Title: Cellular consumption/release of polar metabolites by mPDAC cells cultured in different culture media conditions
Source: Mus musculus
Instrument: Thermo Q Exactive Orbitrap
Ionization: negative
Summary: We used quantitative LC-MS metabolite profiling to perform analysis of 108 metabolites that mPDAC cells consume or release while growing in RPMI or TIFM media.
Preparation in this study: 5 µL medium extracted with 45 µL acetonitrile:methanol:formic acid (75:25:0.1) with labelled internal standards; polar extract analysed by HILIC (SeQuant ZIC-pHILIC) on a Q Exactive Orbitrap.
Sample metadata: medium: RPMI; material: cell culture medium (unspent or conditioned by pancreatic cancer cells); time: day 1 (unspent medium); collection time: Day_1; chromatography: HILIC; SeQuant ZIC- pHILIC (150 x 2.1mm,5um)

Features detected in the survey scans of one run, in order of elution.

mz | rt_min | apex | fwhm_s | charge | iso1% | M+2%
499.169 | 10.40 | 4.7e4 | 9 | - | - | -
397.991 | 10.40 | 4.5e4 | 14 | - | - | -
91.031 | 10.40 | 4.4e4 | 24 | - | - | -
137.988 | 10.40 | 3.6e4 | 15 | - | - | -
159.479 | 10.40 | 3.5e4 | 28 | - | - | -
469.735 | 10.40 | 3.5e4 | 13 | - | - | -
205.874 | 10.40 | 3.3e4 | 17 | - | - | -
384.525 | 10.40 | 3.0e4 | 17 | - | - | -
687.958 | 10.40 | 2.9e4 | 8 | - | - | -
98.816 | 10.40 | 2.9e4 | 13 | - | - | -
271.320 | 10.40 | 2.7e4 | 32 | - | - | -
320.558 | 10.40 | 2.6e4 | 23 | - | - | -
201.636 | 10.40 | 2.4e4 | 13 | - | - | -
109.239 | 10.40 | 2.4e4 | 21 | - | - | -
86.409 | 10.40 | 2.4e4 | 39 | - | - | -
94.773 | 10.40 | 2.1e4 | 27 | - | - | -
89.206 | 10.40 | 2.1e4 | 30 | - | - | -
123.869 | 10.40 | 2.1e4 | 15 | - | - | -
113.812 | 10.40 | 2.0e4 | 21 | - | - | -
82.636 | 10.40 | 1.8e4 | 27 | - | - | -
74.214 | 10.40 | 1.8e4 | 13 | - | - | -
320.100 | 10.42 | 1.8e5 | 11 | - | - | -
298.118 | 10.42 | 1.7e5 | 9 | - | - | -
193.046 | 10.42 | 1.5e5 | 11 | - | - | -
327.027 | 10.42 | 1.3e5 | 13 | - | - | -
267.013 | 10.42 | 7.9e4 | 11 | - | - | -
324.027 | 10.42 | 6.9e4 | 13 | - | - | -
521.151 | 10.42 | 6.8e4 | 7 | - | - | -
294.403 | 10.42 | 4.3e4 | 9 | - | - | -
127.898 | 10.42 | 4.0e4 | 17 | - | - | -
250.990 | 10.42 | 3.8e4 | 11 | - | - | -
189.078 | 10.42 | 3.3e4 | 32 | - | - | -
104.004 | 10.42 | 3.2e4 | 13 | - | - | -
279.083 | 10.42 | 3.2e4 | 8 | - | - | -
152.923 | 10.42 | 3.1e4 | 9 | - | - | -
638.238 | 10.42 | 2.7e4 | 19 | - | - | -
155.718 | 10.42 | 2.7e4 | 15 | - | - | -
311.171 | 10.42 | 2.6e4 | 23 | - | - | -
90.446 | 10.42 | 2.5e4 | 12 | - | - | -
360.118 | 10.42 | 2.4e4 | 19 | - | - | -
176.458 | 10.42 | 2.3e4 | 12 | - | - | -
302.131 | 10.42 | 2.3e4 | 5 | - | - | -
255.038 | 10.42 | 2.3e4 | 6 | - | - | -
73.602 | 10.42 | 2.1e4 | 12 | - | - | -
86.044 | 10.42 | 2.1e4 | 11 | - | - | -
329.090 | 10.42 | 2.0e4 | 21 | - | - | -
347.099 | 10.44 | 2.0e5 | 9 | - | - | -
332.181 | 10.44 | 9.6e4 | 9 | - | - | -
129.040 | 10.44 | 8.9e4 | 17 | - | - | -
146.054 | 10.44 | 8.8e4 | 8 | - | - | -
342.082 | 10.44 | 8.5e4 | 11 | - | - | -
168.029 | 10.44 | 8.5e4 | 13 | - | - | -
144.068 | 10.44 | 7.0e4 | 59 | - | - | -
146.066 | 10.44 | 6.5e4 | 6 | - | - | -
424.029 | 10.44 | 5.7e4 | 7 | - | - | -
494.153 | 10.44 | 4.7e4 | 8 | - | - | -
196.054 | 10.44 | 4.1e4 | 13 | - | - | -
159.067 | 10.44 | 4.1e4 | 21 | - | - | -
384.998 | 10.44 | 4.0e4 | 9 | - | - | -
140.073 | 10.44 | 3.5e4 | 53 | - | - | -
250.852 | 10.44 | 3.2e4 | 32 | - | - | -
157.125 | 10.44 | 3.1e4 | 34 | - | - | -
145.015 | 10.44 | 2.9e4 | 17 | - | - | -
85.200 | 10.44 | 2.8e4 | 9 | - | - | -
90.031 | 10.44 | 2.7e4 | 28 | - | - | -
98.940 | 10.44 | 2.4e4 | 9 | - | - | -
133.802 | 10.44 | 2.4e4 | 8 | - | - | -
119.313 | 10.44 | 2.4e4 | 14 | - | - | -
227.130 | 10.44 | 2.3e4 | 25 | - | - | -
189.042 | 10.44 | 2.2e4 | 12 | - | - | -
119.946 | 10.44 | 2.2e4 | 17 | - | - | -
227.529 | 10.44 | 2.2e4 | 33 | - | - | -
327.036 | 10.44 | 2.1e4 | 9 | - | - | -
140.835 | 10.44 | 2.1e4 | 14 | - | - | -
237.872 | 10.44 | 2.1e4 | 60 | - | - | -
269.129 | 10.46 | 2.0e5 | 12 | - | - | -
136.100 | 10.46 | 1.2e5 | 12 | - | - | -
102.057 | 10.46 | 1.1e5 | 24 | - | - | -
334.000 | 10.46 | 6.6e4 | 12 | - | - | -
151.087 | 10.46 | 6.0e4 | 12 | - | - | -
159.599 | 10.46 | 3.9e4 | 5 | - | - | -
105.986 | 10.46 | 2.9e4 | 15 | - | - | -
74.843 | 10.46 | 2.5e4 | 37 | - | - | -
102.876 | 10.46 | 2.3e4 | 9 | - | - | -
85.193 | 10.46 | 2.3e4 | 12 | - | - | -
165.051 | 10.48 | 1.9e5 | 14 | - | - | -
193.066 | 10.48 | 1.9e5 | 15 | - | - | -
151.045 | 10.48 | 1.8e5 | 12 | - | - | -
186.042 | 10.48 | 6.2e4 | 14 | - | - | -
255.068 | 10.48 | 5.2e4 | 17 | - | - | -
125.901 | 10.48 | 3.7e4 | 15 | - | - | -
256.022 | 10.50 | 9.1e4 | 13 | - | - | -
154.052 | 10.50 | 7.5e4 | 15 | - | - | -
159.540 | 10.50 | 6.9e4 | 5 | - | - | -
213.039 | 10.50 | 4.3e4 | 17 | - | - | -
256.743 | 10.50 | 2.8e4 | 40 | - | - | -
667.547 | 10.50 | 2.3e4 | 6 | - | - | -
132.025 | 10.52 | 8.5e4 | 13 | - | - | -
288.116 | 10.52 | 8.1e4 | 8 | - | - | -
144.031 | 10.52 | 5.6e4 | 62 | - | - | -
332.080 | 10.52 | 5.4e4 | 6 | - | - | -
306.084 | 10.52 | 5.1e4 | 6 | - | - | -
305.081 | 10.52 | 4.4e4 | 5 | - | - | -
236.079 | 10.52 | 3.4e4 | 19 | - | - | -
105.020 | 10.52 | 2.8e4 | 13 | - | - | -
255.025 | 10.52 | 2.5e4 | 11 | - | - | -
753.680 | 10.52 | 2.3e4 | 13 | - | - | -
317.162 | 10.52 | 2.1e4 | 6 | - | - | -
115.970 | 10.52 | 1.8e4 | 21 | - | - | -
310.098 | 10.54 | 1.6e5 | 9 | - | - | -
191.021 | 10.54 | 7.7e4 | 33 | - | - | -
197.041 | 10.54 | 3.5e4 | 31 | - | - | -
146.083 | 10.54 | 3.5e4 | 36 | - | - | -
326.014 | 10.54 | 3.3e4 | 7 | - | - | -
484.150 | 10.54 | 3.2e4 | 6 | - | - | -
133.993 | 10.54 | 2.4e4 | 11 | - | - | -
506.355 | 10.54 | 2.3e4 | 24 | - | - | -
341.111 | 10.54 | 2.2e4 | 9 | - | - | -
312.096 | 10.54 | 1.9e4 | 13 | - | - | -
131.047 | 10.56 | 1.5e5 | 32 | - | - | -
138.971 | 10.56 | 8.7e4 | 120 | - | - | -
74.025 | 10.56 | 6.0e4 | 5 | - | - | -
335.070 | 10.56 | 3.9e4 | 8 | - | - | -
159.595 | 10.56 | 3.5e4 | 20 | - | - | -
116.026 | 10.56 | 2.8e4 | 36 | - | - | -
187.063 | 10.56 | 2.2e4 | 8 | - | - | -
166.083 | 10.58 | 2.1e5 | 11 | - | - | -
132.026 | 10.58 | 1.6e5 | 14 | - | - | -
169.100 | 10.58 | 5.7e4 | 30 | - | - | -
133.028 | 10.58 | 5.5e4 | 17 | - | - | -
553.886 | 10.58 | 3.9e4 | 6 | - | - | -
225.038 | 10.58 | 3.7e4 | 8 | - | - | -
662.403 | 10.58 | 3.6e4 | 31 | - | - | -
424.078 | 10.58 | 3.4e4 | 6 | - | - | -
131.055 | 10.58 | 3.4e4 | 14 | - | - | -
140.244 | 10.58 | 3.0e4 | 12 | - | - | -
188.476 | 10.58 | 2.8e4 | 9 | - | - | -
74.219 | 10.58 | 2.8e4 | 18 | - | - | -
168.752 | 10.58 | 2.5e4 | 56 | - | - | -
271.404 | 10.58 | 2.4e4 | 9 | - | - | -
115.004 | 10.60 | 1.7e5 | 8 | - | - | -
88.041 | 10.60 | 1.1e5 | 15 | - | - | -
313.047 | 10.60 | 3.9e4 | 13 | - | - | -
523.380 | 10.60 | 3.8e4 | 15 | - | - | -
167.059 | 10.60 | 3.6e4 | 29 | - | - | -
294.404 | 10.60 | 2.9e4 | 12 | - | - | -
199.955 | 10.60 | 2.9e4 | 37 | - | - | -
312.016 | 10.60 | 2.7e4 | 19 | - | - | -
130.846 | 10.60 | 2.4e4 | 27 | - | - | -
152.011 | 10.60 | 2.2e4 | 19 | - | - | -
97.521 | 10.60 | 2.1e4 | 24 | - | - | -
100.005 | 10.60 | 2.0e4 | 21 | - | - | -
81.552 | 10.60 | 1.9e4 | 17 | - | - | -
98.940 | 10.60 | 1.8e4 | 7 | - | - | -
137.042 | 10.62 | 2.0e5 | 14 | - | - | -
118.034 | 10.62 | 1.8e5 | 13 | - | - | -
179.031 | 10.62 | 1.0e5 | 11 | - | - | -
436.059 | 10.62 | 9.5e4 | 14 | - | - | -
154.013 | 10.62 | 8.9e4 | 15 | - | - | -
450.099 | 10.62 | 8.1e4 | 9 | - | - | -
137.049 | 10.62 | 8.0e4 | 12 | - | - | -
454.112 | 10.62 | 7.9e4 | 7 | - | - | -
220.028 | 10.62 | 5.8e4 | 11 | - | - | -
369.979 | 10.62 | 4.1e4 | 11 | - | - | -
287.052 | 10.62 | 3.9e4 | 12 | - | - | -
413.985 | 10.62 | 3.5e4 | 7 | - | - | -
265.069 | 10.62 | 3.2e4 | 8 | - | - | -
240.019 | 10.62 | 3.0e4 | 7 | - | - | -
340.999 | 10.62 | 2.7e4 | 17 | - | - | -
469.739 | 10.62 | 2.6e4 | 15 | - | - | -
84.013 | 10.62 | 2.5e4 | 9 | - | - | -
92.471 | 10.62 | 2.4e4 | 12 | - | - | -
74.994 | 10.62 | 2.2e4 | 13 | - | - | -
476.094 | 10.62 | 2.2e4 | 8 | - | - | -
88.989 | 10.62 | 2.1e4 | 21 | - | - | -
84.870 | 10.62 | 1.9e4 | 13 | - | - | -
269.083 | 10.64 | 1.4e5 | 11 | - | - | -
294.076 | 10.64 | 3.5e4 | 7 | - | - | -
235.971 | 10.64 | 3.5e4 | 12 | - | - | -
315.090 | 10.64 | 3.3e4 | 8 | - | - | -
222.064 | 10.64 | 3.1e4 | 13 | - | - | -
126.057 | 10.64 | 3.1e4 | 33 | - | - | -
465.967 | 10.64 | 2.9e4 | 36 | - | - | -
245.160 | 10.64 | 2.5e4 | 25 | - | - | -
121.884 | 10.64 | 2.0e4 | 18 | - | - | -
132.037 | 10.66 | 1.3e5 | 11 | - | - | -
123.038 | 10.66 | 7.9e4 | 11 | - | - | -
317.061 | 10.66 | 6.3e4 | 13 | - | - | -
209.061 | 10.66 | 5.4e4 | 12 | - | - | -
136.023 | 10.66 | 5.3e4 | 17 | - | - | -
472.081 | 10.66 | 2.7e4 | 11 | - | - | -
261.012 | 10.66 | 2.6e4 | 15 | - | - | -
205.875 | 10.66 | 2.1e4 | 37 | - | - | -
85.202 | 10.66 | 1.9e4 | 13 | - | - | -
107.594 | 10.66 | 1.8e4 | 20 | - | - | -
136.051 | 10.68 | 1.7e5 | 14 | - | - | -
136.032 | 10.68 | 8.2e4 | 17 | - | - | -
136.056 | 10.68 | 7.3e4 | 15 | - | - | -
132.039 | 10.68 | 5.6e4 | 7 | - | - | -
114.020 | 10.68 | 5.6e4 | 18 | - | - | -
